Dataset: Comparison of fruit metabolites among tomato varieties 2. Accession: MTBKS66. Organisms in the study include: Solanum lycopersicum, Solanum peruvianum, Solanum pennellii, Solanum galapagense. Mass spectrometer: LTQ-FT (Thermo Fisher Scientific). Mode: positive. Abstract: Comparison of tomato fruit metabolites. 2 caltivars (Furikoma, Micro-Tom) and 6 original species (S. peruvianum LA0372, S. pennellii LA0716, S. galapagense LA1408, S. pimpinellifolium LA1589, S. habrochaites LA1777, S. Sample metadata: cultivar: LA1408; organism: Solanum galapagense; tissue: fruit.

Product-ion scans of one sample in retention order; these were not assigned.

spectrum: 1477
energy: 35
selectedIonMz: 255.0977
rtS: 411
mz: [123.103]
rel_int: [10000]

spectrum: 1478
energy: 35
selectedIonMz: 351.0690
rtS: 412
mz: [159.927, 189.070, 202.836, 205.240, 217.209, 218.108, 255.301, 260.935, 273.245, 287.214, 295.056, 301.709, 333.026, 333.965]
rel_int: [1995, 948, 557, 3501, 624, 1174, 2494, 2233, 3188, 864, 1085, 4580, 10000, 1766]

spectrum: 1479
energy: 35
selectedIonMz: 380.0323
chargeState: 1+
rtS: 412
mz: [311.968]
rel_int: [10000]

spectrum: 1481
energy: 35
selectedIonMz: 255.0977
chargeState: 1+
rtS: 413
mz: [123.075]
rel_int: [10000]

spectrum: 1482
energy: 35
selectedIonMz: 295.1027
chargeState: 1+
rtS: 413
mz: [97.065, 109.136, 115.050, 127.086, 145.025, 152.982, 154.134, 163.013, 217.154, 222.928, 235.099, 240.896, 249.164, 250.093, 259.032, 263.138, 277.089, 286.109]
rel_int: [755, 580, 1277, 1813, 1146, 272, 1829, 1066, 498, 916, 314, 2842, 1299, 1157, 6479, 559, 10000, 489]

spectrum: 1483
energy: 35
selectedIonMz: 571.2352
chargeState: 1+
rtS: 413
mz: [186.117, 204.099, 222.129, 350.071, 368.042, 407.012, 424.892, 440.664, 483.265, 507.065, 540.009, 541.675, 542.538, 552.969, 561.637, 562.463]
rel_int: [401, 9087, 1321, 10000, 1624, 674, 2766, 377, 205, 238, 313, 4229, 1063, 2959, 695, 226]

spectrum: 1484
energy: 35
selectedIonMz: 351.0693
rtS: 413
mz: [145.150, 147.005, 148.168, 160.145, 187.203, 204.176, 205.138, 221.982, 237.099, 286.740, 288.194, 291.043, 294.225, 314.908, 320.251, 332.026, 332.993, 334.034]
rel_int: [2800, 1504, 4231, 2482, 5000, 4829, 4602, 1799, 4573, 2283, 4897, 2256, 2086, 2937, 3289, 7363, 10000, 2051]

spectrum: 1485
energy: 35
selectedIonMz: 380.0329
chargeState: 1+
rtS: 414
mz: [311.964]
rel_int: [10000]

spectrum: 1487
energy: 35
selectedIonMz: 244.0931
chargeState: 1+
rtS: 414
mz: [112.039]
rel_int: [10000]

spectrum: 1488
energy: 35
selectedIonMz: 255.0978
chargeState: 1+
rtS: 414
mz: [123.087]
rel_int: [10000]

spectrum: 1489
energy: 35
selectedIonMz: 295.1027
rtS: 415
mz: [96.997, 115.129, 127.077, 145.088, 154.167, 163.051, 207.145, 217.036, 222.901, 241.080, 249.066, 258.884, 263.000, 267.148, 277.085, 278.061, 280.807, 286.992]
rel_int: [1104, 3323, 1241, 1456, 909, 3428, 382, 451, 850, 3665, 10000, 8911, 885, 466, 5317, 828, 870, 973]

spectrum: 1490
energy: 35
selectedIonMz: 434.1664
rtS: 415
mz: [272.133]
rel_int: [10000]

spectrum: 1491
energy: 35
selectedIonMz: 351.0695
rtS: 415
mz: [136.110, 170.963, 175.146, 204.092, 212.214, 277.174, 286.231, 305.160, 306.057, 307.322, 316.279, 317.262, 321.224, 331.984, 333.284, 334.126, 342.076, 342.956]
rel_int: [8218, 1385, 2639, 1237, 944, 5610, 1458, 1087, 1361, 1077, 1316, 4653, 1000, 1898, 10000, 8315, 1780, 1439]

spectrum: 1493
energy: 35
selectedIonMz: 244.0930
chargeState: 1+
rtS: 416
mz: [112.071]
rel_int: [10000]

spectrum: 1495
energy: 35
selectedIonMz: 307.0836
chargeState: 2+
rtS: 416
mz: [130.141, 131.216, 231.182, 242.609, 243.319, 269.697, 275.577, 289.066, 290.192, 298.525, 299.216, 355.104, 356.102, 380.945, 409.162, 484.102, 485.062, 538.153]
rel_int: [9194, 329, 297, 3381, 669, 4656, 5024, 665, 233, 8525, 724, 10000, 495, 577, 1276, 6289, 509, 1841]

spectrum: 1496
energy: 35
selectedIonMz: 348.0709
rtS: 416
mz: [119.109, 136.038, 330.050]
rel_int: [599, 10000, 277]

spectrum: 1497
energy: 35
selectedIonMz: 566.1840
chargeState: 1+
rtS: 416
mz: [195.056, 244.245, 281.086, 332.656, 353.290, 404.439, 420.283, 434.283, 438.229, 495.123, 504.205, 507.238, 512.301, 529.600, 531.169, 532.448, 548.205, 549.260]
rel_int: [6821, 1825, 3586, 2001, 1820, 4426, 1823, 3547, 3198, 7905, 7446, 1913, 1781, 4404, 3420, 10000, 1644, 2227]

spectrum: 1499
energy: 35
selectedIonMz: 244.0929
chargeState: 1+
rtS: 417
mz: [112.073]
rel_int: [10000]

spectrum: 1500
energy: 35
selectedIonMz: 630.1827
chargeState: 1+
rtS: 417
mz: [259.234, 287.135, 305.032, 306.161, 307.220, 308.324, 340.237, 371.274, 388.229, 467.860, 468.497, 484.037, 485.033, 586.302, 612.077, 613.159, 614.101, 615.072]
rel_int: [740, 1000, 1707, 1718, 1534, 621, 651, 679, 544, 586, 1104, 1492, 1256, 591, 860, 10000, 9233, 712]

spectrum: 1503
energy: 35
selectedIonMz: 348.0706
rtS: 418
mz: [119.075, 136.073, 330.134]
rel_int: [446, 10000, 305]

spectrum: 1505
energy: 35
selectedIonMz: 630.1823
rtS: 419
mz: [287.143, 291.879, 305.293, 306.149, 307.235, 308.224, 385.195, 467.794, 468.441, 484.191, 484.992, 585.792, 586.439, 595.236, 612.084, 613.094, 614.081, 615.193]
rel_int: [1209, 1016, 1200, 1093, 2471, 728, 707, 1368, 1019, 1444, 1082, 524, 1061, 505, 1703, 10000, 7778, 4238]

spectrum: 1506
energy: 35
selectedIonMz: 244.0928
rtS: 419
mz: [112.065]
rel_int: [10000]

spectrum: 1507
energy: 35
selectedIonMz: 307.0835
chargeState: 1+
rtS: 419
mz: [130.161, 131.145, 244.728, 276.231, 289.041, 289.974, 299.236]
rel_int: [10000, 219, 264, 523, 777, 201, 1005]

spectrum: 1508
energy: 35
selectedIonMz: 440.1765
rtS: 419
mz: [162.887, 226.048, 231.191, 244.079, 269.146, 278.301, 286.890, 305.038, 308.172, 320.149, 322.861, 362.289, 404.157, 410.000, 421.364, 422.093, 430.783, 433.733]
rel_int: [1263, 2227, 1572, 6001, 889, 1820, 1550, 964, 1521, 1081, 887, 857, 1610, 768, 1223, 10000, 838, 905]

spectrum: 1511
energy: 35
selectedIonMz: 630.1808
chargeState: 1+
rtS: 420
mz: [287.219, 292.192, 304.981, 439.214, 440.295, 459.339, 467.701, 468.397, 482.065, 484.005, 485.171, 571.514, 580.638, 586.157, 611.710, 613.052, 614.011, 615.219]
rel_int: [879, 727, 927, 1824, 1142, 858, 2910, 10000, 969, 669, 1351, 561, 663, 873, 1805, 9272, 9243, 2177]

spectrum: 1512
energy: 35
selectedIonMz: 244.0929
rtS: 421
mz: [112.047]
rel_int: [10000]

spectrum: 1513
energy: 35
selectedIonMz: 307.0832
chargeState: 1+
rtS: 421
mz: [130.085, 231.047, 260.707, 289.130]
rel_int: [10000, 294, 423, 600]

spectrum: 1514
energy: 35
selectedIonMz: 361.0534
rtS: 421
mz: [116.100, 147.194, 199.037, 214.220, 224.272, 228.185, 245.105, 270.012, 271.282, 295.181, 296.002, 315.279, 317.092, 323.361, 325.115, 343.019, 343.990, 352.220]
rel_int: [540, 645, 1191, 455, 475, 765, 788, 432, 505, 749, 574, 1748, 485, 596, 974, 10000, 2803, 2637]

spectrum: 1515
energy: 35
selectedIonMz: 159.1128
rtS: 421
mz: [77.094, 99.028, 102.140, 115.115, 117.046, 118.126, 126.977, 131.175, 141.025]
rel_int: [540, 299, 1270, 394, 815, 529, 955, 1278, 10000]

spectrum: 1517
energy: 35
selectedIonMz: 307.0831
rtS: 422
mz: [130.173, 179.134, 231.109, 242.815, 276.254, 289.178, 299.184]
rel_int: [10000, 355, 235, 2812, 359, 363, 794]

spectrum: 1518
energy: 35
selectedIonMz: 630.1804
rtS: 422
mz: [241.239, 268.966, 292.179, 393.264, 450.076, 462.457, 467.215, 468.082, 469.857, 471.044, 485.171, 497.344, 498.079, 506.740, 612.081, 613.070, 614.065, 615.231]
rel_int: [1914, 957, 2695, 1186, 5112, 2035, 2502, 1608, 1017, 1226, 927, 2107, 1365, 2266, 3921, 9536, 10000, 5303]

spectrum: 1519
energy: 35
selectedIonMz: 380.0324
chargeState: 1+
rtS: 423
mz: [311.925]
rel_int: [10000]

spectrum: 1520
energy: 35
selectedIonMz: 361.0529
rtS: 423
mz: [177.092, 187.234, 199.075, 200.155, 244.845, 246.091, 262.214, 265.223, 270.177, 271.161, 272.855, 294.103, 309.809, 315.280, 325.383, 343.081, 344.079, 352.024]
rel_int: [579, 720, 1038, 952, 891, 604, 716, 637, 1198, 1724, 1881, 1035, 650, 2485, 1733, 10000, 1337, 2445]

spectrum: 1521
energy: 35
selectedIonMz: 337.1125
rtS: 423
mz: [127.086, 174.955, 191.193, 192.967, 205.256, 216.899, 233.193, 247.007, 254.980, 269.233, 272.798, 277.004, 291.084, 300.981, 319.041, 320.110, 328.099, 328.816]
rel_int: [895, 2908, 939, 1207, 874, 2795, 745, 5791, 847, 1776, 1299, 784, 2153, 1924, 10000, 6538, 4915, 1157]

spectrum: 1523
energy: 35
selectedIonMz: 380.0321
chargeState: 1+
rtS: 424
mz: [311.898]
rel_int: [10000]

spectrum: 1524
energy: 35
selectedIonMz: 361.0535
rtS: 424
mz: [147.165, 185.122, 197.207, 199.051, 213.129, 214.198, 245.064, 248.048, 270.267, 271.052, 273.090, 300.004, 301.261, 315.217, 329.241, 343.114, 351.239, 352.013]
rel_int: [1576, 854, 484, 2153, 818, 773, 1672, 532, 1298, 2449, 956, 774, 1301, 3291, 813, 10000, 533, 3494]

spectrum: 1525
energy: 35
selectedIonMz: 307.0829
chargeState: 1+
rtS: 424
mz: [130.085, 179.102, 231.160, 260.816, 270.288, 275.716, 289.173, 299.222]
rel_int: [10000, 221, 391, 437, 385, 5942, 544, 676]

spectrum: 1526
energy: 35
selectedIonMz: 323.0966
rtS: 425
mz: [159.959, 161.105, 191.164, 217.226, 224.938, 233.261, 235.278, 242.937, 251.123, 257.127, 261.018, 266.086, 268.129, 274.808, 277.052, 287.115, 300.886, 305.097]
rel_int: [5278, 6406, 415, 959, 493, 1389, 579, 649, 1616, 1840, 10000, 725, 829, 554, 4824, 2844, 950, 7373]

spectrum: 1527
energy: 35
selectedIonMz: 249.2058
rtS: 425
mz: [86.101, 101.136, 115.085, 117.139, 173.085, 175.054, 189.207, 203.169, 231.120, 240.112]
rel_int: [215, 486, 2839, 1566, 10000, 699, 280, 241, 880, 264]

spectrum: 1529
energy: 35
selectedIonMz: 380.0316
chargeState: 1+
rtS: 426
mz: [311.951]
rel_int: [10000]

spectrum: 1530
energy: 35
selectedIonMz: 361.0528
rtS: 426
mz: [129.114, 199.044, 227.264, 262.071, 271.147, 272.084, 272.844, 294.125, 301.046, 303.204, 315.021, 317.301, 323.823, 325.383, 329.052, 343.017, 344.263, 351.769]
rel_int: [1109, 3518, 1387, 1768, 10000, 979, 1737, 1083, 1216, 814, 4426, 1367, 1788, 1504, 1075, 7744, 1672, 4861]

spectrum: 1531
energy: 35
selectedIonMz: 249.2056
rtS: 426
mz: [101.112, 117.133, 173.017, 175.036, 230.985]
rel_int: [543, 1177, 10000, 720, 1219]

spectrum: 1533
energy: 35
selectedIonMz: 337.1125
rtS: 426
mz: [127.088, 129.042, 162.956, 175.056, 193.180, 217.037, 247.016, 248.828, 270.284, 276.851, 290.905, 300.926, 305.153, 308.223, 319.005, 320.103, 325.677, 327.957]
rel_int: [839, 739, 540, 1257, 1385, 1675, 4836, 820, 555, 2098, 1681, 2825, 792, 756, 10000, 4751, 500, 1610]

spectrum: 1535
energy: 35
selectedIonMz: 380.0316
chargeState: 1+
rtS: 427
mz: [311.938]
rel_int: [10000]

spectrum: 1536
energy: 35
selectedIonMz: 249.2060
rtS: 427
mz: [115.067, 117.058, 173.016, 175.184, 189.124, 231.131]
rel_int: [3054, 1120, 10000, 461, 218, 744]

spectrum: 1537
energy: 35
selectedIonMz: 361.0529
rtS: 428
mz: [191.183, 199.121, 245.067, 269.990, 271.163, 273.307, 282.818, 285.305, 286.144, 315.158, 316.673, 324.131, 325.132, 326.007, 342.199, 343.039, 344.166, 352.043]
rel_int: [1173, 1676, 1334, 1082, 3708, 1976, 749, 721, 865, 4827, 1509, 1011, 1727, 765, 1163, 10000, 2883, 3977]

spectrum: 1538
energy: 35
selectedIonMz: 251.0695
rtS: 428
mz: [122.116, 130.158, 187.024, 188.117, 205.154, 233.086, 234.142]
rel_int: [10000, 1449, 366, 398, 206, 1031, 2067]

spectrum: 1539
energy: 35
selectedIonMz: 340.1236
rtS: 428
mz: [157.052, 160.183, 161.124, 171.105, 175.032, 177.048, 178.110, 189.053, 269.001, 286.930, 303.351, 304.753, 307.973, 322.027, 323.054]
rel_int: [576, 1688, 914, 870, 5684, 1340, 981, 3604, 206, 1609, 288, 2125, 829, 10000, 1122]

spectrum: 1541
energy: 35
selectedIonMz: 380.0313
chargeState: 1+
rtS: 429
mz: [311.968]
rel_int: [10000]

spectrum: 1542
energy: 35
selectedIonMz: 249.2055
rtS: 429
mz: [117.017, 173.017, 175.009, 231.031]
rel_int: [1254, 10000, 665, 999]

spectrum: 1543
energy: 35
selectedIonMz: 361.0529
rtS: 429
mz: [130.084, 185.114, 191.145, 199.117, 244.932, 265.152, 271.031, 273.000, 294.191, 300.148, 315.205, 325.190, 326.151, 331.286, 333.285, 343.095, 344.188, 351.978]
rel_int: [641, 1102, 507, 2798, 508, 1003, 10000, 1259, 828, 865, 4795, 690, 603, 534, 1272, 7837, 2241, 2229]

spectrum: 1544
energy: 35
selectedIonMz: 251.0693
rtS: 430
mz: [105.086, 122.043, 130.059, 187.035, 188.110, 205.059, 233.064, 234.149]
rel_int: [201, 10000, 1356, 336, 344, 347, 1104, 2225]

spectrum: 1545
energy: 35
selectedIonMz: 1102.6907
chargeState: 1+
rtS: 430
mz: [339.073, 485.176, 486.182, 487.338, 607.319, 608.404, 633.106, 647.267, 648.293, 665.193, 666.318, 835.237, 892.292, 893.285, 989.431, 1044.493, 1074.572, 1084.634]
rel_int: [600, 1191, 2030, 861, 1064, 1007, 509, 2227, 3840, 7183, 10000, 457, 956, 758, 739, 3032, 471, 3306]

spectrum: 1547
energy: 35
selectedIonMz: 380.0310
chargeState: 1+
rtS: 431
mz: [311.931]
rel_int: [10000]

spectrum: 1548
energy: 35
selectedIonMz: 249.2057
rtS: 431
mz: [101.001, 114.989, 117.133, 173.046, 175.028, 189.125, 191.076, 231.032, 232.093]
rel_int: [558, 3101, 1365, 10000, 652, 246, 233, 781, 215]

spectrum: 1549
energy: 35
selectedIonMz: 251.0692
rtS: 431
mz: [122.041, 130.100, 187.003, 188.130, 205.003, 233.068, 234.086]
rel_int: [10000, 1201, 440, 359, 356, 1160, 1991]

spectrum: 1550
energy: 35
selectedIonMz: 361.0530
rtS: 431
mz: [105.049, 197.065, 199.046, 227.175, 234.911, 244.931, 255.145, 262.184, 271.174, 273.120, 282.963, 300.274, 301.142, 315.318, 325.374, 343.009, 344.129, 352.195]
rel_int: [300, 1250, 312, 396, 465, 1344, 326, 377, 5288, 427, 483, 1364, 1085, 10000, 714, 9243, 2394, 2627]

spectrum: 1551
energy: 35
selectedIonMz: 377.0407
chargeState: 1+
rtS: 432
mz: [307.979, 308.940]
rel_int: [2961, 10000]

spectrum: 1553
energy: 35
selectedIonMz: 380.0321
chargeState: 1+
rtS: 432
mz: [311.978]
rel_int: [10000]

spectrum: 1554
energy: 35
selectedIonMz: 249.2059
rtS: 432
mz: [101.077, 115.008, 117.079, 132.995, 173.078, 175.100, 230.975]
rel_int: [618, 4185, 1250, 201, 10000, 556, 765]
